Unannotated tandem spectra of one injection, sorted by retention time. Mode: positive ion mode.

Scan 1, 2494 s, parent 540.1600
149.0435 (534), 150.0424 (113), 151.0401 (308), 167.0540 (150), 169.0509 (131), 223.0755 (79), 225.0569 (52), 281.0488 (160), 282.0489 (149), 283.0460 (604), 284.0461 (191), 285.0434 (241), 299.0591 (242), 300.0599 (249), 301.0564 (999), 302.0564 (319), 303.0539 (464), 345.0093 (71), 346.9712 (234), 347.9697 (114), 348.9678 (203), 361.0226 (124), 362.0222 (78), 363.0191 (149), 417.0304 (215), 418.0318 (121), 419.0287 (534), 522.5219 (104)

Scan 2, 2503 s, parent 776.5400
385.2835 (173), 386.2841 (323), 387.2961 (234), 390.2907 (704), 391.2863 (999), 392.2792 (544), 591.5927 (71), 635.5804 (113), 758.6029 (310)

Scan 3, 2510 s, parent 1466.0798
692.6219 (172), 693.5979 (273), 694.6553 (155), 706.5544 (235), 707.5941 (152), 708.4907 (85), 718.6594 (732), 719.5929 (999), 720.6207 (741), 731.7440 (53), 732.5625 (496), 733.5449 (543), 734.6750 (544), 744.6766 (113), 746.6556 (668), 747.5734 (622), 748.6150 (419), 758.6896 (88), 759.7099 (166), 760.7034 (260), 761.7050 (110), 772.5582 (139), 773.5933 (148), 774.6362 (177), 903.8104 (53), 929.8663 (92), 930.8003 (67), 1407.1572 (231)

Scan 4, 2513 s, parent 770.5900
184.0260 (599), 185.0355 (155), 186.0244 (55), 386.2476 (55), 629.5677 (305), 647.5554 (99), 727.5175 (999)

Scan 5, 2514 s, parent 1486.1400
692.6041 (176), 693.5811 (109), 694.7098 (57), 717.6492 (42), 718.6108 (943), 719.6182 (351), 720.6614 (192), 732.6157 (157), 734.6206 (52), 742.5704 (93), 744.6005 (108), 766.6149 (195), 767.6285 (287), 768.6246 (999), 769.6909 (136), 770.6099 (57), 780.7104 (46), 782.6573 (202), 792.6449 (60), 793.6957 (94), 794.6432 (188), 901.7426 (75), 951.7897 (100), 1427.2106 (119)

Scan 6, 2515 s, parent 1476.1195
692.6445 (285), 693.5990 (42), 716.6562 (57), 717.6710 (73), 718.6353 (999), 732.6710 (239), 733.6963 (46), 734.5911 (65), 742.7088 (66), 743.6244 (51), 744.6443 (211), 758.6157 (725), 759.6517 (97), 760.6544 (95), 772.7424 (147), 784.6167 (200), 941.7603 (97), 1417.1541 (108)

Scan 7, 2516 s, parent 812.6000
184.0044 (999), 184.9972 (220), 186.0180 (70), 627.5397 (966), 753.5027 (74), 769.5491 (43)

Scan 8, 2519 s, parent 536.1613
91.0567 (50), 149.0436 (543), 167.0541 (168), 221.0827 (104), 223.0619 (70), 225.0409 (69), 239.0926 (58), 281.0489 (615), 299.0594 (999), 326.9628 (51), 341.0153 (54), 344.9734 (332), 359.0253 (136), 403.2358 (68), 415.0331 (124), 423.2049 (209), 424.2092 (56), 479.2672 (699), 480.2703 (210)

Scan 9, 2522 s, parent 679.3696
184.0463 (130), 305.2730 (85), 321.9930 (189), 323.3083 (577), 567.3405 (153), 622.6671 (63), 623.4396 (999), 661.6740 (163), 662.3976 (555)

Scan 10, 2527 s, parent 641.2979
95.0848 (51), 221.1493 (91), 303.2267 (77), 340.0023 (64), 473.2778 (182), 529.3395 (999), 585.4020 (241)

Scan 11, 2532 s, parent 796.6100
184.0113 (999), 185.0007 (179), 186.0081 (46), 655.5466 (44), 753.4983 (117)

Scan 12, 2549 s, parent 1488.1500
693.6312 (44), 718.6239 (546), 719.6399 (787), 720.6182 (551), 732.6436 (72), 733.6563 (153), 734.7233 (98), 742.6898 (132), 743.6167 (41), 744.6617 (111), 745.6546 (60), 746.6185 (143), 768.6394 (716), 769.6337 (999), 770.6195 (626), 772.7177 (46), 782.6483 (105), 783.6384 (152), 784.6536 (111), 795.7139 (71), 796.6667 (52), 902.6959 (47), 903.6418 (56), 951.7205 (59), 952.7740 (97), 953.7244 (73), 1429.1626 (158)

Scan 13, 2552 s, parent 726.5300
361.2573 (156), 362.2622 (295), 363.2673 (218), 364.2428 (690), 365.2401 (999), 366.2422 (537), 708.5411 (338)

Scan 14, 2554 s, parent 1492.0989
718.6565 (46), 719.6103 (114), 720.6544 (70), 732.6328 (848), 733.5846 (73), 734.6093 (523), 745.8095 (50), 746.7023 (152), 748.6776 (57), 758.6550 (498), 759.5635 (105), 760.6074 (999), 772.6562 (181), 773.6487 (77), 774.6140 (167), 915.7356 (44), 943.7546 (59), 1433.2108 (107)

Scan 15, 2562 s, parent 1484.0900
690.4965 (101), 692.6371 (55), 704.7388 (69), 716.5743 (462), 718.6232 (559), 719.5420 (55), 730.5782 (275), 732.7418 (85), 742.6066 (362), 756.6394 (74), 766.6522 (604), 768.6022 (999), 769.6108 (41), 780.5612 (130), 782.6791 (80), 792.8062 (44), 794.6531 (487), 870.0133 (43), 949.8182 (50), 951.6245 (131), 1425.2123 (88)

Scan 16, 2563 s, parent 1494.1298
733.6968 (41), 734.6275 (846), 748.6385 (141), 760.6268 (999), 761.6160 (45), 774.6571 (158), 917.7021 (45), 943.7037 (62), 1435.2511 (69)

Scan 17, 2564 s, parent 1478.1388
718.6058 (999), 732.5929 (110), 734.5266 (117), 744.6344 (201), 748.6393 (41), 760.6462 (685), 774.6442 (104), 943.7576 (99), 1419.2488 (63)

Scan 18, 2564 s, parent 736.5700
184.0719 (999), 185.0755 (261), 186.0762 (112)

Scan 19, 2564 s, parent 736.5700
184.0141 (999), 185.0139 (314), 185.9925 (125), 378.2637 (112)

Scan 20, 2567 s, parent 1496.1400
734.6039 (539), 735.6161 (963), 736.5972 (567), 748.6650 (89), 749.5933 (142), 750.6082 (78), 760.6256 (574), 761.6287 (999), 762.6342 (680), 774.6189 (62), 775.7220 (149), 776.6361 (82), 918.6598 (56), 919.7402 (47), 944.6682 (57), 1437.1147 (113)

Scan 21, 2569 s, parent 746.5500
184.0440 (999), 184.9945 (130), 186.0279 (53), 386.2616 (67), 605.5576 (143), 623.6304 (76), 703.5121 (831), 704.4705 (40)

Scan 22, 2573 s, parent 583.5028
203.1038 (94), 261.2516 (43), 267.2060 (45), 269.1799 (174), 271.2813 (50), 277.2047 (65), 279.2236 (999), 285.1503 (138), 287.2609 (53), 297.2908 (41), 425.4245 (53), 491.4433 (148), 509.4985 (55), 527.4142 (327), 547.4697 (65), 565.4896 (257)

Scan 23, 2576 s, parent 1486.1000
692.6224 (59), 706.5244 (48), 716.5641 (84), 718.6516 (913), 719.5967 (42), 732.6908 (172), 742.7205 (377), 744.6372 (487), 756.7021 (79), 758.7382 (68), 768.6494 (999), 769.6306 (109), 770.6698 (119), 782.6857 (121), 783.8371 (59), 794.7281 (171), 795.7196 (55), 884.8243 (46), 901.6162 (89), 951.7202 (70), 1427.2065 (96), 1440.3303 (47)

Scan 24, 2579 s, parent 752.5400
361.2612 (126), 362.2679 (244), 363.2665 (161), 364.2417 (396), 365.2453 (519), 366.2506 (266), 387.2772 (118), 388.2720 (246), 389.2707 (182), 390.2698 (645), 391.2627 (999), 392.2573 (598), 611.5694 (195), 734.5778 (482)

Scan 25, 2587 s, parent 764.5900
124.9988 (51), 184.0719 (999), 185.0755 (382), 186.0761 (439), 187.0797 (110)

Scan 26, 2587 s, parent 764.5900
184.0267 (999), 185.0136 (520), 186.0174 (534), 187.0160 (148), 623.5437 (81), 705.5118 (70)

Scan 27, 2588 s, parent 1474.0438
308.0358 (76), 692.6832 (175), 704.6586 (134), 706.6993 (365), 714.5455 (141), 716.7135 (649), 727.6163 (114), 730.6879 (875), 732.5819 (373), 736.7181 (152), 738.7361 (275), 742.5887 (228), 744.6570 (999), 746.6471 (146), 753.5493 (232), 757.7320 (167), 758.5480 (393), 760.5951 (106), 767.7741 (138), 768.6810 (531), 770.5916 (452), 782.5962 (147), 845.5837 (114), 887.5916 (174), 891.6094 (109), 952.9724 (215), 954.7428 (112), 1414.9952 (705)

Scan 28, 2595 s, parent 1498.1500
184.0718 (999), 185.0753 (201), 186.0760 (102)

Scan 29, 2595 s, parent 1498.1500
734.6038 (294), 735.6050 (653), 736.6091 (920), 737.6282 (735), 738.6120 (218), 748.6934 (45), 749.6996 (100), 750.6315 (153), 751.7032 (84), 760.6935 (211), 761.6362 (734), 762.6229 (999), 763.6310 (903), 764.6368 (291), 775.7050 (85), 776.7631 (148), 777.6140 (124), 919.7288 (47), 920.7109 (43), 946.8098 (52), 947.7810 (51), 1439.2417 (151)

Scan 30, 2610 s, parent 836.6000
184.0032 (999), 185.0302 (102), 651.5743 (330)

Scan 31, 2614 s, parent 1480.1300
718.6255 (542), 719.5986 (731), 720.6362 (972), 732.7108 (105), 733.6644 (68), 734.7102 (403), 735.6440 (90), 744.7766 (109), 745.7482 (119), 746.6139 (371), 760.6122 (999), 761.6510 (701), 762.6357 (368), 774.6844 (164), 775.6305 (133), 776.7736 (76), 944.8013 (102), 945.8118 (125), 1421.2324 (175)

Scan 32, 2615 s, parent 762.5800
184.0207 (999), 185.0034 (286), 186.0047 (118)

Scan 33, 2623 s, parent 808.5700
184.0289 (298), 625.5729 (172), 749.5691 (999)

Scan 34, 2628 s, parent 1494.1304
734.6145 (855), 748.6365 (120), 760.6068 (999), 761.4159 (46), 774.6584 (155), 917.7733 (68), 943.7750 (50), 1435.2552 (56)

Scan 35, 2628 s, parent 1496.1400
734.5657 (438), 735.5892 (816), 736.5957 (525), 748.5679 (83), 749.7201 (164), 750.6481 (81), 760.6084 (591), 761.5997 (999), 762.6346 (619), 774.6340 (76), 775.6194 (138), 776.6917 (85), 918.7474 (67), 919.6389 (47), 944.8282 (59), 1437.2104 (108)

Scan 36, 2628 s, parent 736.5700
184.0718 (999), 185.0754 (261), 186.0762 (105)

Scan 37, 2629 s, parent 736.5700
183.9924 (999), 184.9955 (312), 186.0044 (138)

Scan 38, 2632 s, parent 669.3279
277.2578 (78), 295.2428 (806), 339.9620 (255), 652.2708 (999)

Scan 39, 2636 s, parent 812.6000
184.0318 (999), 185.0269 (176), 186.0285 (46), 627.5782 (172)

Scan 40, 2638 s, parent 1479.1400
692.7098 (67), 718.6320 (990), 719.6240 (999), 732.6829 (114), 733.5987 (119), 734.6887 (119), 735.5527 (70), 744.7390 (160), 745.7101 (128), 759.7424 (42), 760.6531 (629), 761.6252 (733), 774.7262 (173), 775.7349 (166), 786.7576 (54), 787.6964 (51), 943.7700 (66), 944.8057 (139), 1420.1299 (100)

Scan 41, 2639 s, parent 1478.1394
692.6053 (49), 717.5981 (52), 718.6281 (999), 719.4325 (44), 732.7011 (112), 734.5934 (82), 744.6331 (147), 760.6409 (644), 761.6197 (65), 774.7340 (129), 943.7120 (70), 1419.1833 (59)

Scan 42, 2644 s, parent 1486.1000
528.6668 (97), 578.6133 (124), 667.0563 (84), 692.7126 (236), 703.4868 (237), 706.7266 (92), 718.6348 (328), 720.9396 (380), 723.6265 (64), 732.5818 (111), 734.5262 (112), 742.7744 (167), 744.7313 (735), 746.8145 (93), 749.0076 (156), 751.6356 (82), 763.7628 (136), 768.6284 (999), 769.5193 (55), 770.6647 (293), 781.5625 (106), 795.2784 (138), 883.7294 (56), 885.6359 (234), 963.8110 (96), 965.9857 (123), 966.6179 (127), 1430.0955 (174)

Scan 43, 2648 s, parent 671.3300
277.2605 (55), 295.2473 (496), 296.2572 (180), 297.3354 (243), 339.9821 (83), 341.0199 (52), 341.9666 (154), 653.3676 (114), 654.3149 (999)

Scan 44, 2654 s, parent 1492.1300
706.6677 (114), 731.6753 (59), 732.6207 (999), 734.6518 (96), 746.7083 (115), 758.6346 (100), 760.6248 (969), 761.6392 (65), 774.6281 (194), 786.7123 (114), 915.7197 (53), 943.7240 (100), 1433.1881 (76)

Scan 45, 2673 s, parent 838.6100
184.0287 (999), 185.0210 (209), 186.0147 (49), 653.6046 (439)

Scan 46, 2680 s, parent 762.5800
184.0070 (999), 185.0065 (272), 186.0076 (110), 378.2642 (105)

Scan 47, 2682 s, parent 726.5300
337.2658 (200), 361.2779 (88), 362.2644 (166), 363.2753 (183), 364.2642 (554), 365.2630 (522), 366.2672 (289), 388.2489 (134), 390.2797 (914), 585.5446 (999), 586.2674 (45), 708.5569 (336)

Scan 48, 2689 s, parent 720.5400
184.0370 (225), 577.5707 (93), 578.6060 (142), 579.5737 (999)

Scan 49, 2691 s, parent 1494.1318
732.6162 (51), 733.6045 (70), 734.5984 (841), 748.6107 (141), 760.6047 (999), 761.7249 (66), 762.6006 (42), 774.6241 (141), 917.7296 (54), 943.8049 (70), 1435.1754 (74)

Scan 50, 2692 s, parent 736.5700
184.0239 (999), 185.0190 (306), 186.0174 (129), 378.2593 (43)

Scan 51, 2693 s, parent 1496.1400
733.7222 (46), 734.6141 (611), 735.6046 (935), 736.5898 (521), 748.6249 (119), 749.6267 (148), 750.6519 (72), 760.6031 (585), 761.6050 (999), 762.6238 (642), 763.6465 (43), 774.6735 (88), 775.6670 (142), 776.7172 (121), 918.6171 (56), 919.6599 (44), 944.7361 (79), 1437.1023 (100)

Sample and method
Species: Homo sapiens
Acquired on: LTQ Orbitrap Velos
Preparation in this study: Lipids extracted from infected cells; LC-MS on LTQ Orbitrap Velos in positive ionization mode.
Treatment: icSARS-CoV delta ORF6 mutant infection
Strain: 2B4
Method: lipidomics, positive ionization, LTQ Orbitrap Velos
Material: cells
Time: 12 h post-infection
Dose: MOI 5
Data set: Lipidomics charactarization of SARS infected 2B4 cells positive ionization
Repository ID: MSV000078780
